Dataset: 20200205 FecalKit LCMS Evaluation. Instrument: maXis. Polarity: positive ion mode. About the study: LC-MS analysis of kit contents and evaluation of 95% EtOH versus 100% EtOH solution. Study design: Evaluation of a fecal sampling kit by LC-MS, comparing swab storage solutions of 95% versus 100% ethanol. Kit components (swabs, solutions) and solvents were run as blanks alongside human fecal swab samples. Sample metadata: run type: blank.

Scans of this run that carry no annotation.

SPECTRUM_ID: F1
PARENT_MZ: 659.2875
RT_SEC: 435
pk 113.0327 7
pk 149.0286 8
pk 297.1553 8
pk 325.1162 9
pk 339.1752 9
pk 339.2443 9
pk 386.7752 8
pk 398.8917 9
pk 416.0285 8
pk 461.9378 9
pk 484.2521 8
pk 556.7102 8
pk 614.0114 8
pk 659.2887 100

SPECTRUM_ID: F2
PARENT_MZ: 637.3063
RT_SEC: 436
pk 147.0946 6
pk 162.9944 2
pk 239.0308 3
pk 337.0139 20
pk 338.0168 4
pk 393.0795 14
pk 394.0798 2
pk 469.1096 2
pk 525.1762 13
pk 526.1818 3
pk 581.2414 43
pk 582.2476 13
pk 583.2477 3
pk 637.3062 100

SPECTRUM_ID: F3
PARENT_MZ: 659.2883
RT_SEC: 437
pk 95.0542 1
pk 183.0068 1
pk 233.9134 1
pk 297.2366 1
pk 307.1787 1
pk 311.7844 1
pk 325.1609 1
pk 415.0177 1
pk 428.1165 1
pk 505.3386 1
pk 544.2000 1
pk 577.1875 1
pk 585.2265 1
pk 659.2880 100

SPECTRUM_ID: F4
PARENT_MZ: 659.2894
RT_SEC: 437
pk 192.9366 1
pk 212.9945 1
pk 340.9351 1
pk 385.2334 1
pk 392.1686 1
pk 458.0652 1
pk 468.0997 1
pk 528.1819 1
pk 578.8389 1
pk 613.1631 1
pk 639.3066 1
pk 656.4405 1
pk 657.4437 1
pk 659.2895 100

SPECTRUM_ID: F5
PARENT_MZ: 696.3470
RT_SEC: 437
pk 337.0156 8
pk 581.2371 10
pk 637.3026 15
pk 638.2988 5
pk 659.2862 100
pk 660.2888 15

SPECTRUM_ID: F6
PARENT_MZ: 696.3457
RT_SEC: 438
pk 138.9850 7
pk 219.0753 5
pk 289.2756 7
pk 292.9991 6
pk 311.2808 6
pk 390.0495 7
pk 524.8997 8
pk 541.4268 6
pk 581.2312 9
pk 582.2397 12
pk 637.3059 13
pk 638.3094 21
pk 659.2895 100
pk 660.3027 8

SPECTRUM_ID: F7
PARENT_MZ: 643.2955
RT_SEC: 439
pk 205.0660 12
pk 208.1116 16
pk 226.0830 10
pk 252.8578 19
pk 263.1510 10
pk 270.9689 10
pk 296.9641 11
pk 425.2199 11
pk 491.2080 10
pk 553.3090 13
pk 587.1093 10
pk 641.3159 16
pk 641.3799 12
pk 643.2982 100

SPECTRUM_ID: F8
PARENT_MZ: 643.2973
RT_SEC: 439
pk 115.0497 14
pk 209.0606 17
pk 216.0202 11
pk 294.8478 9
pk 301.1977 9
pk 310.0607 11
pk 315.1622 12
pk 358.1629 12
pk 374.9901 10
pk 387.9979 11
pk 399.2084 14
pk 402.1989 11
pk 573.3313 9
pk 643.2932 100

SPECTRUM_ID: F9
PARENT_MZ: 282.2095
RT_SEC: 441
pk 80.9160 7
pk 88.0456 10
pk 115.9266 4
pk 134.0717 19
pk 139.0882 4
pk 161.0393 4
pk 164.0151 4
pk 201.1109 5
pk 210.1019 5
pk 221.2114 5
pk 237.1055 4
pk 241.2350 6
pk 265.1959 6
pk 282.2096 100

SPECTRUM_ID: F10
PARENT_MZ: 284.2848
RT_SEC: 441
pk 80.9164 18
pk 83.0530 10
pk 93.0420 8
pk 139.0819 8
pk 171.0529 10
pk 198.8452 9
pk 199.1557 9
pk 209.0613 11
pk 246.9025 8
pk 249.1330 8
pk 267.1406 9
pk 267.1779 10
pk 282.2193 10
pk 284.2835 100

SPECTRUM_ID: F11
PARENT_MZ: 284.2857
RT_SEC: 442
pk 80.9161 6
pk 87.0180 7
pk 102.0688 8
pk 125.0725 14
pk 125.1064 5
pk 181.0633 5
pk 207.1182 5
pk 208.8445 6
pk 210.1136 10
pk 222.9799 6
pk 225.0287 5
pk 246.9049 10
pk 269.1958 6
pk 284.2858 100

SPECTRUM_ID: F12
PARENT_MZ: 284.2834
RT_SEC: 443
pk 80.9145 13
pk 109.0720 13
pk 113.0319 11
pk 123.0562 13
pk 124.0571 10
pk 160.0308 13
pk 167.0831 9
pk 201.1437 10
pk 205.0664 12
pk 207.9624 11
pk 231.8867 10
pk 240.0475 12
pk 240.2137 10
pk 284.2847 100

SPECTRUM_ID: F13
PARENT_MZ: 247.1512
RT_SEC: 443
pk 124.0617 100
pk 125.0674 10
pk 154.0739 4
pk 203.1187 5
pk 212.1283 7
pk 247.1503 13

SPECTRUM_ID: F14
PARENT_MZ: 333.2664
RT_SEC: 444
pk 111.0547 8
pk 127.0872 11
pk 134.9868 10
pk 183.0504 16
pk 212.1272 13
pk 219.8496 12
pk 256.0391 9
pk 272.1447 12
pk 274.1307 9
pk 285.0562 12
pk 289.1667 12
pk 308.8907 10
pk 317.1642 15
pk 333.2700 100

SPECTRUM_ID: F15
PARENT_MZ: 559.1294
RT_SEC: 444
pk 111.0910 11
pk 189.0372 9
pk 195.0841 10
pk 220.9726 10
pk 285.8573 12
pk 297.1624 10
pk 301.1559 12
pk 301.1942 10
pk 309.1019 12
pk 311.1750 11
pk 380.9359 11
pk 401.2119 10
pk 422.9698 11
pk 559.1326 100

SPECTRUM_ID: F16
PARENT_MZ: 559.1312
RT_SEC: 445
pk 121.0386 7
pk 123.0132 8
pk 151.0911 6
pk 193.0635 7
pk 210.0157 7
pk 212.9926 6
pk 265.0083 9
pk 266.9921 6
pk 298.3383 6
pk 301.2013 19
pk 307.0029 6
pk 324.0599 7
pk 363.1615 6
pk 559.1295 100

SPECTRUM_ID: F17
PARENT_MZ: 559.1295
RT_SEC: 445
pk 184.0568 2
pk 184.8798 2
pk 208.9980 2
pk 223.0409 2
pk 284.0373 2
pk 301.1995 12
pk 302.2076 3
pk 358.0527 2
pk 371.1087 2
pk 388.0793 2
pk 397.2601 2
pk 430.8590 2
pk 557.2626 1
pk 559.1315 100

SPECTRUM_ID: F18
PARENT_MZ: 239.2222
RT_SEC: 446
pk 81.0384 50
pk 84.0592 11
pk 85.0711 100
pk 86.0743 8
pk 95.0579 62
pk 96.0626 12
pk 97.0722 17
pk 109.0753 36
pk 110.0741 8
pk 123.0578 8
pk 125.1106 9
pk 142.1459 8
pk 151.1299 14
pk 181.1066 9

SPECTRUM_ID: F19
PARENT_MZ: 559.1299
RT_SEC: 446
pk 102.0328 1
pk 210.9925 1
pk 223.0482 2
pk 286.9959 2
pk 301.0411 1
pk 301.2008 10
pk 302.2041 3
pk 373.1070 1
pk 511.2054 1
pk 511.9695 1
pk 556.3303 1
pk 557.2498 1
pk 557.2910 2
pk 559.1300 100

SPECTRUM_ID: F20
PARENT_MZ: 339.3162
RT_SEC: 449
pk 111.0889 59
pk 113.0698 82
pk 127.0301 58
pk 139.0868 53
pk 149.1145 96
pk 163.0511 58
pk 179.1212 60
pk 187.0955 74
pk 194.1796 53
pk 237.2093 58
pk 280.2679 62
pk 295.1820 100
pk 321.3046 74
pk 322.3247 70

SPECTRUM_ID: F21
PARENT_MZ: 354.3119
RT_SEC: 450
pk 76.9750 18
pk 78.9893 12
pk 103.0301 12
pk 113.0512 33
pk 178.0764 12
pk 183.1342 14
pk 218.9043 15
pk 286.9783 13
pk 292.1439 13
pk 295.2764 13
pk 309.8823 15
pk 313.2802 55
pk 331.2919 92
pk 354.3070 100

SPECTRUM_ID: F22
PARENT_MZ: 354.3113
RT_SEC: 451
pk 97.0211 19
pk 109.0746 11
pk 220.9195 11
pk 221.9801 14
pk 243.2028 14
pk 251.2601 16
pk 295.2695 18
pk 313.2763 36
pk 314.2769 17
pk 318.8371 12
pk 331.2958 100
pk 332.2954 31
pk 350.3000 12
pk 354.3080 74

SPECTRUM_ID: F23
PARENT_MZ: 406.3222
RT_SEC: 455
pk 123.0177 12
pk 137.0043 7
pk 179.0473 8
pk 191.1588 7
pk 195.9977 9
pk 271.1068 8
pk 321.2040 8
pk 351.1808 8
pk 360.3123 20
pk 362.3187 8
pk 370.7356 10
pk 383.9743 8
pk 404.3032 12
pk 406.3220 100

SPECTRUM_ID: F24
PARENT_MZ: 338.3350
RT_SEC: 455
pk 80.9179 62
pk 85.0712 62
pk 95.0557 100
pk 97.0386 62
pk 97.0744 59
pk 124.9938 63
pk 129.0834 55
pk 184.8708 45
pk 196.8522 53
pk 199.1099 62
pk 219.1225 59
pk 226.1963 96
pk 254.2685 54
pk 278.1377 53

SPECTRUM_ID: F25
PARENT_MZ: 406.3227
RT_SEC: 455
pk 80.9159 8
pk 184.8722 10
pk 233.0122 11
pk 234.0812 10
pk 237.0946 9
pk 270.9448 8
pk 271.0818 8
pk 307.0168 11
pk 335.1735 14
pk 339.1296 9
pk 349.1902 13
pk 349.2271 9
pk 360.3166 18
pk 406.3247 100

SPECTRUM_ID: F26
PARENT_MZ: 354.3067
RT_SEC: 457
pk 76.9733 18
pk 111.0904 16
pk 113.0517 13
pk 123.0159 11
pk 136.9974 13
pk 181.0699 15
pk 223.0842 14
pk 224.1543 15
pk 295.2684 14
pk 313.2776 37
pk 331.2924 100
pk 332.2861 13
pk 334.3102 12
pk 354.3087 25

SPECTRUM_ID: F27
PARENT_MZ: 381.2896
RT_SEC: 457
pk 139.0868 10
pk 163.1252 14
pk 179.1226 10
pk 194.9196 10
pk 238.0865 10
pk 265.0208 10
pk 293.1562 9
pk 295.1336 10
pk 336.0182 10
pk 338.3355 23
pk 343.0178 10
pk 363.3256 14
pk 379.1756 16
pk 381.2914 100

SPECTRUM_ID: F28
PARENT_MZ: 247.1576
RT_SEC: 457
pk 124.0620 100
pk 125.0670 5
pk 148.0650 11
pk 247.1542 11

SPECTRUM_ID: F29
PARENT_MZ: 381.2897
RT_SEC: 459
pk 113.1070 10
pk 123.0166 8
pk 123.0920 8
pk 177.0702 13
pk 237.0914 10
pk 263.2498 8
pk 278.2052 8
pk 315.2103 8
pk 321.1476 8
pk 344.9834 10
pk 357.9907 10
pk 369.0885 9
pk 379.1990 10
pk 381.2900 100

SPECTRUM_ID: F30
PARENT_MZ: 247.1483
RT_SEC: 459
pk 124.0619 100
pk 125.0640 10
pk 148.0649 16
pk 161.9981 4
pk 165.0986 5
pk 206.1218 7
pk 247.1523 16
